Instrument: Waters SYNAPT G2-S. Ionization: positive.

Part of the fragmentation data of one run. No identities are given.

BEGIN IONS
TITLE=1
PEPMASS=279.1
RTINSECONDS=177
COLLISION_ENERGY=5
76.2 4
157.2 4
173.9 6
201.0 47
201.3 3
203.6 4
204.8 10
218.1 4
279.1 6
279.1 100
279.2 3
END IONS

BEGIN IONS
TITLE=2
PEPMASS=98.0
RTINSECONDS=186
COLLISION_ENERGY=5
61.5 46
68.6 100
92.0 46
98.1 88
END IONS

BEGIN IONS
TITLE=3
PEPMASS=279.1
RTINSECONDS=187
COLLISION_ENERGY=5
52.1 2
92.9 2
95.1 3
110.3 5
128.9 3
137.5 3
146.7 5
153.1 5
170.9 7
172.0 2
173.1 6
178.0 7
201.0 20
201.2 5
202.1 12
209.9 5
212.9 5
223.3 4
223.3 2
230.9 5
234.9 3
249.9 7
278.9 3
279.1 100
END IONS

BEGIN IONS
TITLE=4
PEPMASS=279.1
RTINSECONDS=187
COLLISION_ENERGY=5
84.0 4
88.7 5
111.0 3
158.5 8
201.0 35
201.5 2
202.1 3
232.2 2
244.9 3
270.2 3
279.0 3
279.1 100
END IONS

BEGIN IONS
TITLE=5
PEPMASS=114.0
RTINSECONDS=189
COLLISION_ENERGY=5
52.2 36
56.1 57
72.9 78
75.4 50
92.0 58
99.0 57
114.0 100
END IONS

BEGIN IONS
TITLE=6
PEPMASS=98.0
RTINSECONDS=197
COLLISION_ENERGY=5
61.8 95
67.5 100
78.3 60
END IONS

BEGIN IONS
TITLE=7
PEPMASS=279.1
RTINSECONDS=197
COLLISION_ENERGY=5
55.1 5
62.5 3
89.9 5
105.4 3
115.4 3
145.4 3
157.0 6
168.1 3
173.1 7
174.0 5
189.3 4
190.9 3
201.0 29
201.9 4
204.7 4
214.2 3
233.1 3
233.7 4
236.9 4
250.5 4
279.1 100
END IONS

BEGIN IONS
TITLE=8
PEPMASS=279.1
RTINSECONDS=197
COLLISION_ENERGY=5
71.0 4
112.7 3
198.4 3
201.0 17
202.1 13
219.8 5
242.2 3
262.9 4
279.1 100
END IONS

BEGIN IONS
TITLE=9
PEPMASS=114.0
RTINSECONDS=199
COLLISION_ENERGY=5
63.1 49
72.9 35
80.9 35
114.0 100
END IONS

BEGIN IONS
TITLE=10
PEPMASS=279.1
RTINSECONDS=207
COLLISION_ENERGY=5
59.0 3
89.5 6
99.1 7
115.1 9
124.9 2
125.0 4
132.6 14
149.0 5
154.1 3
156.5 4
173.1 11
181.3 3
191.9 3
193.9 3
201.0 4
201.1 14
202.1 5
202.3 3
238.8 4
250.9 4
279.0 3
279.0 3
279.1 100
279.5 3
END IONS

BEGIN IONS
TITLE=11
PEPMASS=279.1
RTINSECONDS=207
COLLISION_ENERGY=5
121.1 3
134.1 3
145.0 4
192.2 7
201.0 6
201.0 10
201.1 3
201.4 3
202.1 3
203.1 7
203.2 3
212.8 9
236.8 5
239.0 3
244.0 3
260.9 4
279.1 100
END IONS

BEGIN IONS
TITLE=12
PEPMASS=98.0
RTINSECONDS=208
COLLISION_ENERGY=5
55.2 100
END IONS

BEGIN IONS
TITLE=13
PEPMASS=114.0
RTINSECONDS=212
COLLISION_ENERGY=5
72.9 100
103.6 100
109.7 56
111.0 46
114.3 41
END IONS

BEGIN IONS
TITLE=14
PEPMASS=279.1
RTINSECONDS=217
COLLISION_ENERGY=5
54.3 4
55.2 7
58.0 6
67.7 4
82.7 2
98.3 5
130.1 4
135.0 3
135.5 6
162.8 2
170.1 4
181.1 2
201.1 23
202.1 4
210.4 9
279.1 100
END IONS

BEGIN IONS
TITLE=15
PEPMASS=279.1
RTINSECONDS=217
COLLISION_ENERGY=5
96.8 6
129.1 16
154.1 7
157.9 10
171.0 13
201.1 30
220.1 9
220.9 5
225.5 10
251.4 5
279.1 100
END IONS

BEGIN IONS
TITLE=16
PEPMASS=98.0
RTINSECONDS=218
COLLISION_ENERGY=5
92.3 100
END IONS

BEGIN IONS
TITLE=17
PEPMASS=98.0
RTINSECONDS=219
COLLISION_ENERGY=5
77.7 100
END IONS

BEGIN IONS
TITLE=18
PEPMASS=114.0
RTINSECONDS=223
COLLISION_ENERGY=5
54.2 26
70.2 47
72.9 100
74.2 43
98.0 29
106.8 59
114.0 33
END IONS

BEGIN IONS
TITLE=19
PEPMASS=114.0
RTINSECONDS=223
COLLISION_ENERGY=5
72.9 88
72.9 35
100.0 61
114.0 100
END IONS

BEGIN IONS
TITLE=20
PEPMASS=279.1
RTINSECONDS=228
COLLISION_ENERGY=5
51.3 7
82.3 2
94.2 4
114.1 5
142.6 8
145.1 9
149.9 3
167.0 11
169.9 5
175.2 6
189.9 3
194.9 3
201.0 8
201.1 2
202.1 5
207.8 9
212.3 3
239.0 3
240.9 4
246.3 3
265.0 3
271.4 4
279.1 100
279.2 8
279.3 8
END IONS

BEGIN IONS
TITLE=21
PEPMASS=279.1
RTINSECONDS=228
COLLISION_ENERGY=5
172.9 4
201.1 23
201.7 3
204.3 8
245.6 3
265.3 3
279.1 100
279.3 3
END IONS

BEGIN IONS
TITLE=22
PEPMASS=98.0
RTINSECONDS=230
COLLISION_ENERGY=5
91.9 68
94.6 100
98.1 100
END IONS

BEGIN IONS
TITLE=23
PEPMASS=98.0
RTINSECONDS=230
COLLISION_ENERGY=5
58.1 100
86.0 94
END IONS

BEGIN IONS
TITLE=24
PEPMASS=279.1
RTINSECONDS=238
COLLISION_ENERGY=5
57.0 3
60.5 4
81.0 4
111.0 3
112.3 3
135.3 4
136.0 3
159.1 5
166.2 8
185.1 4
198.8 4
200.9 3
201.0 37
202.1 6
220.6 7
229.8 3
243.9 4
279.1 100
END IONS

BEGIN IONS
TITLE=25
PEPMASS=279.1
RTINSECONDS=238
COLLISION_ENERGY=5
133.9 3
163.3 3
174.1 5
186.3 4
191.8 7
194.5 3
201.1 43
204.5 3
212.8 9
223.1 4
229.5 4
236.8 8
260.9 5
270.9 14
279.1 100
END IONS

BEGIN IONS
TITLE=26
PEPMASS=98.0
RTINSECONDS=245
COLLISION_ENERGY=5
95.3 100
END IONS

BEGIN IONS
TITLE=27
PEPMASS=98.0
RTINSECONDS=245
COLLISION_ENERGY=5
81.0 100
END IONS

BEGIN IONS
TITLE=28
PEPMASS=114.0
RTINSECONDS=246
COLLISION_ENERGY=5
65.2 83
114.0 100
END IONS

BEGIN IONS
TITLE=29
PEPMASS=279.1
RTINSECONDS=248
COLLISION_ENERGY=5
83.2 4
85.0 3
157.1 4
165.0 4
169.1 5
201.0 38
220.9 4
238.3 30
260.9 4
272.1 11
279.1 100
END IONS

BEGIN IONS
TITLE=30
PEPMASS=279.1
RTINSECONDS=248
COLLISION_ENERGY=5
132.7 8
183.9 4
189.6 5
201.0 20
201.5 20
202.0 5
246.0 3
251.1 3
270.4 3
279.1 100
279.3 12
END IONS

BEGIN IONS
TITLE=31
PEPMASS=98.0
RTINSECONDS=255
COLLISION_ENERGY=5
54.8 100
66.4 70
80.0 49
96.3 40
98.1 34
END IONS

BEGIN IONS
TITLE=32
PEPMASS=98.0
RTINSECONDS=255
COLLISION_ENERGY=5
57.8 100
END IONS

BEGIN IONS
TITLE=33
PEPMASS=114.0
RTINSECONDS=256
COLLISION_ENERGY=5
113.2 47
114.0 100
END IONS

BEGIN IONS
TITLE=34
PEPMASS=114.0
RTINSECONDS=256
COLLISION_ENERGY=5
114.0 97
114.0 100
END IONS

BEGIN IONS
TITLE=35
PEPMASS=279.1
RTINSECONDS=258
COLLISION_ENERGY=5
95.0 8
121.6 6
153.2 7
154.1 5
166.9 6
183.0 5
197.5 13
199.7 6
201.0 48
201.1 15
202.1 5
222.8 7
240.9 4
262.9 8
279.1 100
END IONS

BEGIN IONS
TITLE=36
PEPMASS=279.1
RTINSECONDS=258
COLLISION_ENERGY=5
53.0 3
71.7 14
135.7 4
147.0 4
165.1 5
173.1 4
189.1 3
201.0 16
201.1 16
202.1 14
229.8 3
240.9 3
257.2 5
261.7 6
279.1 100
END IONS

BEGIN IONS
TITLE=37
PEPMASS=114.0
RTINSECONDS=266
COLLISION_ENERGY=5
86.7 90
89.4 90
106.6 83
114.0 100
END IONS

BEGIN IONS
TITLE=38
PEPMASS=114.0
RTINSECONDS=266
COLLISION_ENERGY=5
61.9 38
99.7 22
114.0 100
END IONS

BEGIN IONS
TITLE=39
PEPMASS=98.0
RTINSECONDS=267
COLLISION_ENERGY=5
93.0 100
END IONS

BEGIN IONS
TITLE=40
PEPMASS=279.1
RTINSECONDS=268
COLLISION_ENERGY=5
61.2 10
69.2 4
100.6 10
116.7 9
150.1 5
151.3 15
164.9 16
173.0 10
193.4 5
201.0 44
201.1 9
216.3 8
258.7 4
271.8 4
279.1 100
279.3 4
END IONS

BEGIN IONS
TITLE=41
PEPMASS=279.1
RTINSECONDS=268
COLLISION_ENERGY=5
76.9 5
90.9 17
153.3 6
180.7 21
190.2 7
201.0 9
201.1 34
202.1 4
203.5 4
233.1 7
237.1 8
250.4 4
279.1 100
END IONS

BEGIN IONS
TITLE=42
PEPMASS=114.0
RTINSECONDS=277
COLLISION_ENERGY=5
67.9 58
72.9 100
72.9 65
90.7 73
99.0 62
114.0 62
END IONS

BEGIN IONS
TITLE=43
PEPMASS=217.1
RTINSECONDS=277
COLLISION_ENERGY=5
61.8 16
99.9 44
157.0 21
166.6 53
217.1 100
217.2 17
END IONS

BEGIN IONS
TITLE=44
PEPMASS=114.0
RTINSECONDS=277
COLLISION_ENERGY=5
57.5 47
72.9 32
81.7 77
114.0 100
END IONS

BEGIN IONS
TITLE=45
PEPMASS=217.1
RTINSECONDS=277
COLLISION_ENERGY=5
53.5 49
102.7 53
160.3 50
180.1 100
201.1 61
201.1 72
END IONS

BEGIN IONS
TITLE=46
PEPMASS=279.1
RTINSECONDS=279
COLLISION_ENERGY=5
58.8 10
91.2 5
129.1 6
132.2 12
151.5 8
171.0 13
180.0 8
189.6 5
197.1 7
201.1 94
201.7 5
202.1 6
203.1 8
208.7 6
221.3 6
235.2 6
252.9 7
256.9 7
279.1 100
END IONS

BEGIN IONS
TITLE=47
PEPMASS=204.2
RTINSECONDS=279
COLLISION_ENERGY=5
99.0 14
103.0 27
103.1 19
105.0 13
111.4 14
146.5 11
157.2 9
162.4 12
165.0 10
185.0 9
186.9 10
204.1 16
204.2 100
END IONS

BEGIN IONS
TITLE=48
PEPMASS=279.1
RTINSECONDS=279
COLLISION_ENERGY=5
134.0 5
173.0 3
190.9 4
201.0 30
202.1 7
202.1 1
203.1 5
267.0 3
279.1 100
END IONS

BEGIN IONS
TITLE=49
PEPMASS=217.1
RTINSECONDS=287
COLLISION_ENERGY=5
73.0 29
82.5 56
98.8 9
123.5 13
180.3 16
191.1 17
217.1 100
END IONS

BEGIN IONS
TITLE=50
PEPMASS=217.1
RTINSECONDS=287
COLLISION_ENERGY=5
147.7 7
148.5 12
149.2 14
153.4 12
159.8 8
160.2 10
169.8 9
175.0 23
195.3 8
202.1 26
204.8 12
217.1 100
217.4 8
END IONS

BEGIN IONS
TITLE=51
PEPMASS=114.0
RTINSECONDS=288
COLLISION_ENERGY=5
59.4 75
61.3 78
71.6 100
72.9 38
100.1 86
101.8 65
103.7 46
END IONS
